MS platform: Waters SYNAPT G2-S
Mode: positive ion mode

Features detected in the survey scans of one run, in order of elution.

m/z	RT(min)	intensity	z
363.3090	18.54	6.6e2	-
417.0343	18.54	6.4e2	-
175.1333	18.54	6.0e2	-
289.1407	18.54	5.9e2	-
268.9792	18.54	5.5e2	-
570.4549	18.54	5.0e2	-
451.3619	18.54	4.4e2	-
181.1576	18.54	4.2e2	-
760.5617	18.54	4.2e2	-
806.7215	18.54	4.1e2	-
751.2210	18.62	3.1e3	-
577.3678	18.62	8.4e2	-
234.1855	18.62	7.5e2	-
181.1339	18.62	6.5e2	-
801.6286	18.62	6.3e2	-
340.3933	18.62	5.8e2	-
262.1799	18.62	5.7e2	-
672.5210	18.62	5.3e2	-
411.3737	18.62	5.3e2	-
830.6627	18.62	5.1e2	-
838.7807	18.62	5.0e2	-
347.3164	18.62	4.9e2	-
235.1812	18.62	4.5e2	-
315.1773	18.62	4.3e2	-
782.7144	18.62	4.1e2	-
537.1648	18.68	3.4e3	-
614.1800	18.68	1.9e3	1
184.1809	18.68	1.5e3	-
294.2064	18.68	1.2e3	-
323.1963	18.68	1.1e3	-
237.1600	18.68	9.7e2	-
210.1577	18.68	8.6e2	-
347.1848	18.68	7.0e2	-
668.6069	18.68	6.4e2	-
238.1820	18.68	5.9e2	-
733.5428	18.68	5.3e2	-
242.2843	18.74	1.3e3	-
457.2719	18.74	6.6e2	-
540.4462	18.74	6.0e2	-
827.6469	18.74	5.3e2	-
786.5820	18.74	5.0e2	-
335.1262	18.74	4.4e2	-
285.2907	18.74	4.3e2	-
180.1030	18.74	3.4e2	-
214.2530	18.82	1.6e3	-
781.1553	18.82	1.4e3	-
322.2121	18.82	1.1e3	-
621.3961	18.82	7.5e2	-
745.5467	18.82	7.1e2	-
413.2664	18.82	6.0e2	-
590.4263	18.82	5.5e2	-
783.1482	18.82	4.9e2	-
752.6385	18.82	4.7e2	-
325.3295	18.82	4.7e2	-
271.1522	18.82	4.6e2	-
164.1071	18.82	4.4e2	-
305.1863	18.82	4.2e2	-
730.5616	18.82	4.2e2	-
808.7276	18.82	3.8e2	-
842.6735	18.82	3.5e2	-
153.1390	18.88	1.1e3	-
523.4678	18.88	9.5e2	-
837.2219	18.88	7.9e2	-
848.7646	18.88	6.9e2	-
349.1814	18.88	6.2e2	-
520.3354	18.88	5.9e2	-
125.0608	18.88	4.4e2	-
116.0710	18.88	3.7e2	-
221.1392	18.88	3.3e2	-
343.2952	18.96	1.3e3	-
539.1631	18.96	1.0e3	-
182.1906	18.96	9.6e2	-
564.3624	18.96	9.0e2	-
342.0154	18.96	7.7e2	-
388.2522	18.96	6.6e2	-
312.3593	18.96	6.4e2	-
810.7467	18.96	6.2e2	-
459.4650	18.96	6.0e2	-
399.3563	18.96	6.0e2	-
751.5258	18.96	6.0e2	-
564.6047	18.96	3.7e2	-
764.2169	19.02	6.8e2	-
822.7480	19.02	6.8e2	-
193.1453	19.02	6.6e2	-
608.3939	19.02	6.4e2	-
267.2074	19.02	5.9e2	-
299.1622	19.02	5.7e2	-
678.4782	19.02	5.1e2	-
611.3554	19.02	3.9e2	-
307.0440	19.10	2.5e3	-
137.0466	19.10	2.4e3	-
837.2398	19.10	1.8e3	1
178.1227	19.10	8.5e2	-
371.3271	19.10	7.9e2	-
603.5373	19.10	7.2e2	-
731.1298	19.10	5.6e2	-
308.2326	19.10	5.5e2	-
836.7720	19.10	4.9e2	-
753.2320	19.10	4.6e2	-
355.2182	19.10	4.6e2	-
423.2181	19.10	4.4e2	-
628.5040	19.10	4.0e2	-
428.3738	19.10	3.9e2	-
224.1762	19.10	3.7e2	-
324.3260	19.16	1.8e3	-
764.5340	19.16	5.2e2	-
256.2636	19.16	4.7e2	-
822.7604	19.16	4.6e2	-
768.7051	19.16	4.5e2	-
210.1736	19.16	4.3e2	-
240.2323	19.22	6.6e3	1
170.1655	19.22	1.4e3	-
171.1505	19.22	8.0e2	-
325.2120	19.22	6.8e2	-
846.6982	19.22	5.8e2	-
577.1215	19.22	3.6e2	-
213.2415	19.22	3.6e2	-
612.5050	19.22	3.2e2	-
268.2635	19.30	2.6e3	-
779.1489	19.30	2.5e3	-
331.2086	19.30	1.8e3	-
499.1572	19.30	1.4e3	-
182.1733	19.30	7.8e2	-
185.1653	19.30	6.0e2	-
327.0766	19.30	5.4e2	-
776.5780	19.30	4.5e2	-
110.0717	19.30	4.4e2	-
784.4895	19.30	4.3e2	-
103.0759	19.30	4.0e2	-
176.1290	19.30	4.0e2	-
782.1468	19.36	1.1e3	-
607.3842	19.36	7.6e2	-
280.1910	19.36	7.2e2	-
328.2089	19.36	7.0e2	-
708.1372	19.36	6.7e2	-
792.6674	19.36	6.3e2	-
157.1351	19.36	5.6e2	-
369.4307	19.36	4.9e2	-
509.4571	19.36	4.7e2	-
246.1242	19.36	4.7e2	-
631.1110	19.44	1.0e3	1
210.1578	19.44	8.6e2	-
652.4061	19.44	8.6e2	-
184.1693	19.44	6.2e2	-
170.1289	19.44	5.1e2	-
379.1922	19.44	5.0e2	-
567.3269	19.44	4.8e2	-
292.1900	19.44	4.8e2	-
358.0666	19.44	4.3e2	-
272.2590	19.44	4.2e2	-
329.1976	19.44	3.8e2	-
195.1131	19.44	3.7e2	-
564.3571	19.50	8.3e2	-
577.3651	19.50	8.2e2	-
166.1596	19.50	8.1e2	-
829.6705	19.50	7.1e2	-
224.1285	19.50	7.0e2	-
750.5275	19.50	6.5e2	-
212.1654	19.50	6.0e2	-
416.0323	19.50	5.6e2	-
431.0879	19.50	5.3e2	-
166.1347	19.50	4.6e2	-
659.4823	19.50	4.6e2	-
224.1657	19.50	4.3e2	-
733.5605	19.50	3.1e2	-
752.2342	19.58	3.0e3	-
780.1500	19.58	2.0e3	-
125.1078	19.58	1.0e3	-
470.5783	19.58	8.1e2	-
640.5862	19.58	7.3e2	-
552.6373	19.58	5.8e2	-
818.6690	19.58	5.2e2	-
210.2031	19.58	4.4e2	-
253.1918	19.58	4.2e2	-
325.3273	19.58	3.9e2	-
239.1781	19.58	3.9e2	-
109.1014	19.58	3.8e2	-
752.2244	19.64	1.4e3	-
780.1394	19.64	1.0e3	-
223.2170	19.64	9.4e2	-
347.3111	19.64	5.1e2	-
269.2663	19.64	4.7e2	-
836.7629	19.64	4.7e2	-
437.3106	19.64	4.3e2	-
815.6310	19.64	4.2e2	-
640.5337	19.64	3.8e2	-
685.4420	19.64	3.7e2	-
840.6335	19.64	3.7e2	-
481.6251	19.64	3.2e2	-
139.1235	19.70	1.1e3	-
250.1910	19.70	9.0e2	-
763.2261	19.70	8.7e2	-
211.1809	19.70	5.6e2	-
516.5411	19.70	5.3e2	-
570.5940	19.70	5.0e2	-
717.3626	19.70	4.4e2	-
546.3986	19.70	4.2e2	-
813.6124	19.70	4.0e2	-
497.5960	19.70	3.3e2	-
349.3288	19.78	7.7e2	-
